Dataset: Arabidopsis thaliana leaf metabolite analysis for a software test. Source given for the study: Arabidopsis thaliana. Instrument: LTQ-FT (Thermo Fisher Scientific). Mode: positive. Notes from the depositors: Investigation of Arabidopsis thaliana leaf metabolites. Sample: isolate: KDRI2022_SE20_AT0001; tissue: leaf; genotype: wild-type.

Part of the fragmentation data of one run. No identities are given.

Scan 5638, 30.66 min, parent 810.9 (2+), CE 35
# > 20 %
736.5 680.4 679.7
# 5–20 %
1221.5 1165.6 1164.5 1065.4 793.2 788.5 787.8 737.3 722.6 666.5 665.8
# ≤ 5 %
1222.6 1066.5 994.4 801.7 794.0 727.6

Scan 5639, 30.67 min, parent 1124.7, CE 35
# > 20 %
1106.6 1066.6 1065.6
# 5–20 %
1105.6 995.7 994.6
# ≤ 5 %
1095.7 1038.6

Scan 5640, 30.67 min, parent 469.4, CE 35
# > 20 %
460.1 451.2 409.0 388.2 371.2 356.2 323.2
# 5–20 %
433.2 430.8 425.4 418.9 415.0 408.1 407.3 384.1 361.7 242.2
# ≤ 5 %
464.1 463.1 460.9 441.3 427.8 410.3 405.0 386.9 350.8 331.3 319.6 310.4 294.7 270.7 265.0 211.4 195.1

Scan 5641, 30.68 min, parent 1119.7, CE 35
# > 20 %
1100.8 1076.4 1057.6 990.6 972.3 957.5 947.3 929.6 907.3 846.3 827.2
# 5–20 %
1102.6 1099.8 1073.5 1034.6 1031.4 939.4 922.6 903.5 899.3 897.4 878.7 867.6 840.2 831.2 812.1 795.4 787.4 781.4 771.2 759.6 758.7 674.2 563.4 520.5 426.3

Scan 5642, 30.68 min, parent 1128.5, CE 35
# > 20 %
966.2 819.4
# 5–20 %
981.3 948.4 916.2 891.4 837.3 787.4
# ≤ 5 %
1053.4 999.2 818.8 769.3

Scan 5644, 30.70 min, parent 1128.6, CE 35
# > 20 %
966.3 819.4
# 5–20 %
981.3 948.4 916.3 891.5 837.3 787.3
# ≤ 5 %
1053.4 769.5

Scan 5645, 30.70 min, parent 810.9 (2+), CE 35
# > 20 %
736.5 680.4 679.8
# 5–20 %
1221.6 1165.6 1164.5 1065.4 793.2 788.0 737.4 723.1 722.3 666.5 665.8
# ≤ 5 %
1222.6 994.4 727.8

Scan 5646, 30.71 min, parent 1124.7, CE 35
# > 20 %
1106.6 1066.6 1065.6
# 5–20 %
1105.8 995.7
# ≤ 5 %
1096.7 1038.7

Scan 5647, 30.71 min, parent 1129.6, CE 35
# > 20 %
967.3 966.3 820.4 819.4
# 5–20 %
982.3 917.4 892.5 838.2 788.4
# ≤ 5 %
1054.5 1000.3 949.5 948.9 837.5

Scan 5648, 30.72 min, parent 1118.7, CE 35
# > 20 %
1100.7 1085.0 989.3 956.3 811.4 808.1 794.6 758.1
# 5–20 %
1016.2 1003.9 986.3 959.7 955.6 954.2 920.3 904.4 897.3 809.4 776.7 729.4 667.4 664.3 649.5 542.4 517.4 482.2 462.0
# ≤ 5 %
971.6 887.6

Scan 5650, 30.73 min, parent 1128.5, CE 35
# > 20 %
966.4 819.4
# 5–20 %
981.4 965.8 948.3 916.2 891.4 837.3 818.8 787.3
# ≤ 5 %
1053.4 999.3

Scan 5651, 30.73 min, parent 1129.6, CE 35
# > 20 %
967.3 966.3 820.4 819.3
# 5–20 %
982.3 981.5 949.4 948.4 917.3 916.2 892.5 891.4 838.3 837.3 788.5 787.5
# ≤ 5 %
1054.4 1000.4 769.4

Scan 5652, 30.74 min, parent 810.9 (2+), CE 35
# > 20 %
1164.5 788.1 737.0 736.4 722.5 680.0 666.0
# 5–20 %
1222.5 1221.5 1165.5 1065.5 994.4 794.0 793.1 727.7 680.8
# ≤ 5 %
1066.5 801.9 308.2

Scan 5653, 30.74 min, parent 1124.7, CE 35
# > 20 %
1106.6 1066.6 1065.6
# 5–20 %
1105.6 995.7
# ≤ 5 %
1096.7 1038.6 994.6

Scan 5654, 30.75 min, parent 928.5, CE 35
# > 20 %
910.3 909.6 748.4
# 5–20 %
766.4 730.3
# ≤ 5 %
892.2 712.4 695.3

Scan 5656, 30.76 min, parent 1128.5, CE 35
# > 20 %
966.3 819.3
# 5–20 %
981.3 948.3 916.2 891.4 837.3 787.3
# ≤ 5 %
1053.4 999.4

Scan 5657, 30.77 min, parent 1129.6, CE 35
# > 20 %
967.3 966.3 820.4 819.4
# 5–20 %
982.3 949.4 917.4 892.5 838.3
# ≤ 5 %
1054.4 1000.3 981.4 788.4

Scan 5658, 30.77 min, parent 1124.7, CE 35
# > 20 %
1106.6 1066.6 1065.6
# 5–20 %
1105.6 995.6
# ≤ 5 %
1096.7 1038.6 994.6

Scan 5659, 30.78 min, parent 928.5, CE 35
# > 20 %
910.2 748.3
# 5–20 %
909.5 766.3 730.4
# ≤ 5 %
696.4 695.3 635.2

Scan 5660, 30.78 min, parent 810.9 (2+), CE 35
# > 20 %
788.0 736.5 680.0
# 5–20 %
1222.5 1221.5 1165.5 1164.5 1065.5 793.1 737.5 722.6 681.0 666.5 665.8
# ≤ 5 %
1066.5 994.5 801.7 728.0

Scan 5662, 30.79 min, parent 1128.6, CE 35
# > 20 %
966.3 819.4
# 5–20 %
981.3 948.4 916.2 891.4 837.3 787.4
# ≤ 5 %
1053.3 999.4

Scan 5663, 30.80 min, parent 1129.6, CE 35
# > 20 %
967.3 966.3 820.3 819.3
# 5–20 %
982.4 981.3 949.4 948.3 917.3 916.2 892.5 891.4 838.3 837.3 788.4 787.4
# ≤ 5 %
1054.5 1053.6 1000.3 999.2

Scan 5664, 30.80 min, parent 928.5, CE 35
# > 20 %
910.3 748.3
# 5–20 %
909.6 766.4 730.3
# ≤ 5 %
892.3 712.4

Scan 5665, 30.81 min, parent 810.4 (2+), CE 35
# > 20 %
1164.5 736.6 680.0
# 5–20 %
1221.5 1165.5 1065.5 793.7 793.0 788.1 737.4 722.6 666.5 665.8
# ≤ 5 %
1222.5 1066.5 994.4 728.1 680.9

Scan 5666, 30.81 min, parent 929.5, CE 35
# > 20 %
911.2 749.3
# 5–20 %
767.4 748.3 731.5 730.8
# ≤ 5 %
766.6

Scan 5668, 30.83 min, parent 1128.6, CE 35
# > 20 %
966.3 819.4
# 5–20 %
981.4 948.3 916.3 891.5 837.2 787.3
# ≤ 5 %
999.2 769.4

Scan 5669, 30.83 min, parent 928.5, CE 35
# > 20 %
910.5 909.8 748.3
# 5–20 %
766.3 730.3
# ≤ 5 %
892.2 712.4 695.3

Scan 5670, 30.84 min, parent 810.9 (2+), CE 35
# > 20 %
1164.5 788.1 736.9 736.3 722.6 680.5 679.8 666.1
# 5–20 %
1222.6 1221.5 1165.5 1066.6 1065.4 995.5 994.4 801.7 793.9 793.2 727.7 308.2
# ≤ 5 %
1166.5 780.2 555.1 538.5 456.2 439.3

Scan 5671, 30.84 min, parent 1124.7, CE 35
# > 20 %
1106.6 1066.6 1065.7
# 5–20 %
1105.7 995.5
# ≤ 5 %
1096.7 1038.6 994.5

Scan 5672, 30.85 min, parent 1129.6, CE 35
# > 20 %
967.3 966.4 820.3 819.4
# 5–20 %
982.4 949.4 917.3 892.4 788.3
# ≤ 5 %
1054.4 981.4 916.3 838.4 787.3

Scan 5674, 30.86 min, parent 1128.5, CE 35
# > 20 %
966.3 819.3
# 5–20 %
981.3 948.4 916.3 891.5
# ≤ 5 %
1053.4 837.2 787.3

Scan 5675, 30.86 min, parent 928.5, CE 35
# > 20 %
910.2 748.3
# 5–20 %
766.4 730.4
# ≤ 5 %
892.3 695.3

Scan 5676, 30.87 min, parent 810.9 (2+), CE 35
# > 20 %
736.5 680.4 679.8
# 5–20 %
1221.6 1165.5 1164.5 1065.4 793.1 788.4 787.7 737.4 722.5 665.8
# ≤ 5 %
1222.6 1066.5 794.1 727.7 666.4

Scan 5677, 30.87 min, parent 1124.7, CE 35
# > 20 %
1106.6 1066.6 1065.7
# 5–20 %
1105.7 995.6
# ≤ 5 %
1096.8 1038.6 994.6

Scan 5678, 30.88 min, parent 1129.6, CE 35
# > 20 %
967.3 966.4 820.4 819.4
# 5–20 %
982.4 981.3 949.4 917.3 916.2 892.5 891.4 837.3 788.4
# ≤ 5 %
1054.5 965.7 948.4 838.3 787.3

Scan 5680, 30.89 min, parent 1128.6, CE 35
# > 20 %
966.3 819.3
# 5–20 %
981.3 948.3 891.5 787.3
# ≤ 5 %
1053.4 916.4 837.2

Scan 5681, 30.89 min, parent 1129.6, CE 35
# > 20 %
967.3 966.3 820.3 819.4
# 5–20 %
982.4 981.3 949.5 948.4 917.3 916.3 892.5 891.4 788.4 787.3
# ≤ 5 %
1053.4 838.2 837.3

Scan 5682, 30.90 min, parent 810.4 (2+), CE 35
# > 20 %
1164.5 788.0 736.9 736.3 680.5 679.8 666.0
# 5–20 %
1222.6 1221.6 1165.5 1066.5 1065.4 994.4 801.5 793.3 727.7 722.9 722.3
# ≤ 5 %
1166.6 1136.7 788.9 780.3 728.4 671.4 439.2 308.2

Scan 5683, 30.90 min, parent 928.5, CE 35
# > 20 %
910.4 909.5 748.3
# 5–20 %
766.3 730.3 695.3 635.2
# ≤ 5 %
765.5 712.3 696.4

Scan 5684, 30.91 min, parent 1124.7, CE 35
# > 20 %
1106.6 1066.6 1065.6
# 5–20 %
1105.6 995.7
# ≤ 5 %
1096.6 1038.6 994.5
